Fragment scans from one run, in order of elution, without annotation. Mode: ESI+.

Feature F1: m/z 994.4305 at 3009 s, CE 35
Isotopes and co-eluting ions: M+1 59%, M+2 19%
+ (<10%):
562.2778 588.2975 623.1885 958.3307 977.3511
++ (10-30%):
606.2603
++++ (>70%):
976.4065

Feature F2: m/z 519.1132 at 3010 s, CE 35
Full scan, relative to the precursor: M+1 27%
+++ (30-70%):
272.0605
++++ (>70%):
271.0825

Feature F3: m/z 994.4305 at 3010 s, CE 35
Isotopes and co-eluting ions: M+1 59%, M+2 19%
+ (<10%):
588.2260 589.4053 606.3224 607.2538 624.2172 959.2737 978.3845
++++ (>70%):
977.4146

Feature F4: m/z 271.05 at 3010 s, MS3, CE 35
+ (<10%):
227.0120
++ (10-30%):
145.0510 148.9964 158.9131 187.0416 225.0141
+++ (30-70%):
153.0147 253.1144
++++ (>70%):
215.0295 243.1541

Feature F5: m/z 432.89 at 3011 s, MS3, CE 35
++++ (>70%):
271.1519

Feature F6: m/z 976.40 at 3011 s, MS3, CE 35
+ (<10%):
542.2837 570.3953
++ (10-30%):
544.4528 560.3347 605.4021 930.3725 958.4392
+++ (30-70%):
768.3909 948.5446
++++ (>70%):
588.3765

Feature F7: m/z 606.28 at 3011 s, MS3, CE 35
+ (<10%):
204.6405 205.2998 342.2378 374.1279 543.2076 562.3134 578.4141
++ (10-30%):
402.1680 505.2913
++++ (>70%):
588.3267

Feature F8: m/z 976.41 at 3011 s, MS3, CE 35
+ (<10%):
542.2715 813.2578
++ (10-30%):
544.3750 560.3826 605.2953 930.4261 948.4811 958.5268
+++ (30-70%):
768.3129
++++ (>70%):
588.3900

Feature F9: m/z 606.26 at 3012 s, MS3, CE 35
+ (<10%):
188.1402 204.9865 482.5001 544.4199 570.3787 589.2700
++ (10-30%):
402.2797 505.3147 562.2175
++++ (>70%):
588.2582

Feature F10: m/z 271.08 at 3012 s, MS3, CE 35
+ (<10%):
186.9638 225.1064
++ (10-30%):
145.0297 159.0108 271.0832
+++ (30-70%):
148.9119 152.9531 243.0851 253.0899
++++ (>70%):
215.1761

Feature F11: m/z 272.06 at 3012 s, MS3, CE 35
+ (<10%):
146.0957 149.9738 187.9655 215.1383 226.0302
++ (10-30%):
154.0464
+++ (30-70%):
152.9905 244.1937 254.1582
++++ (>70%):
216.1204

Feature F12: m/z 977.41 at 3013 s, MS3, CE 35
++ (10-30%):
544.5479 545.3968 561.4221 605.3183 606.3943 769.3336
+++ (30-70%):
931.3875 949.4540
++++ (>70%):
588.3522 589.3590

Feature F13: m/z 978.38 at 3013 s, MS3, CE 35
++ (10-30%):
561.3825 590.3292 606.3482 769.4548 931.3132 932.4197 959.3526
+++ (30-70%):
588.2113 949.5054
++++ (>70%):
589.3193

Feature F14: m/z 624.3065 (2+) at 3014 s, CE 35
+++ (30-70%):
461.8962 521.5367 600.1397 606.4542 607.4304 734.5295 813.3012
++++ (>70%):
469.9636 543.2321 601.0336

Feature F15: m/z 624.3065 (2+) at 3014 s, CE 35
++ (10-30%):
363.9201 461.0677 462.0591 763.2053 813.2142
+++ (30-70%):
938.9167 959.2386
++++ (>70%):
470.0721 542.9293 551.1447

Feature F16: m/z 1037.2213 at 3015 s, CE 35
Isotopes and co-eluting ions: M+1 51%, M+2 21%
++ (10-30%):
389.2514 788.0663 1018.6570
+++ (30-70%):
677.3667 908.2670 976.9534
++++ (>70%):
808.5859 951.4464 967.8236 1019.9023

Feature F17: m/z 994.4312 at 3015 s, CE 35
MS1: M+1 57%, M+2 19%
+ (<10%):
563.3716 588.3023 589.3235 606.1073 624.1075 791.3511 959.2749
++ (10-30%):
607.1709
++++ (>70%):
977.4258 978.4011

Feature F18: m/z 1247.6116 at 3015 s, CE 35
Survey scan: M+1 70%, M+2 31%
++ (10-30%):
747.6282 800.6788 1049.0222
+++ (30-70%):
1085.3812 1096.9434
++++ (>70%):
1185.9178

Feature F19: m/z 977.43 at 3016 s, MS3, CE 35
++ (10-30%):
545.2343 605.2901 606.3098 768.6853 931.3237 959.4385
+++ (30-70%):
588.2742 769.3825 949.5071
++++ (>70%):
589.3895

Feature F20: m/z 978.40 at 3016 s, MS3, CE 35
++ (10-30%):
545.4319 769.4407 770.2634 959.5862
+++ (30-70%):
588.3312 590.3724 606.4150 949.5449 950.5009
++++ (>70%):
589.2976

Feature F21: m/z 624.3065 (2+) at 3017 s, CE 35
++ (10-30%):
567.4812 600.6923 727.5441 813.3066 939.0674 974.9760
+++ (30-70%):
461.3117 543.0797 550.9311
++++ (>70%):
470.1890

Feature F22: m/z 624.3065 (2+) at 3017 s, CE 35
++ (10-30%):
460.8718 461.7949 600.6761 763.2383 959.1699
+++ (30-70%):
543.0665 551.0961 813.1108 939.1426
++++ (>70%):
470.1068

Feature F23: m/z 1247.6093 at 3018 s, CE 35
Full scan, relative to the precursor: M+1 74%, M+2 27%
++ (10-30%):
523.2542 721.4770 733.8227 873.2819 894.9100 955.4823
+++ (30-70%):
1043.0912
++++ (>70%):
1112.6726

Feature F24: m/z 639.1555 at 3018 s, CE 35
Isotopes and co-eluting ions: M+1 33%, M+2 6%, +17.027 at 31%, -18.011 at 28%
++ (10-30%):
206.0784 207.1221 223.9948 361.2409 436.3562 477.6515 599.2208
+++ (30-70%):
459.2921 607.2981
++++ (>70%):
621.1354

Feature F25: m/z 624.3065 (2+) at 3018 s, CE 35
++ (10-30%):
462.5995 543.9454 607.3035 730.0746 939.3982
+++ (30-70%):
543.3377 551.7079 600.8240
++++ (>70%):
461.6119 470.6726

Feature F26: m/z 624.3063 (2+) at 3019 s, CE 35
+++ (30-70%):
376.0182 382.1353 401.9776 462.0077 543.2785 605.3262 606.3287 870.0935
++++ (>70%):
550.8427 776.6670

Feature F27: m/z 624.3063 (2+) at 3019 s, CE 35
++ (10-30%):
380.0904 460.8854 601.2000 939.1689
+++ (30-70%):
461.9949 813.1747 959.0554
++++ (>70%):
470.1053 542.9897 551.1224

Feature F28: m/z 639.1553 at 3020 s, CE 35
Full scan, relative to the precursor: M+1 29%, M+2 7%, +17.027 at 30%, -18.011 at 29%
++ (10-30%):
440.4271 541.2132
+++ (30-70%):
414.8291 441.0860 477.1907 547.2065 571.8077 611.3757
++++ (>70%):
606.7784 621.0975

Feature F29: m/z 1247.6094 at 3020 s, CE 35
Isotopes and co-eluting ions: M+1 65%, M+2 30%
++ (10-30%):
1043.6200 1044.6934 1205.2561
+++ (30-70%):
1097.6766 1229.0812
++++ (>70%):
668.4290 1102.2205

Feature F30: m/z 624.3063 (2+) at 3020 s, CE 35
++ (10-30%):
453.5753 505.6708 543.7211 939.5884 940.2720 959.5151
+++ (30-70%):
960.3185
++++ (>70%):
462.1328 470.5957 551.4980

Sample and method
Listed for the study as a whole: food metagenome, blank sample
Instrument: LTQ-FT (Thermo Fisher Scientific)
Run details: food: Tofu; organism: food metagenome
Data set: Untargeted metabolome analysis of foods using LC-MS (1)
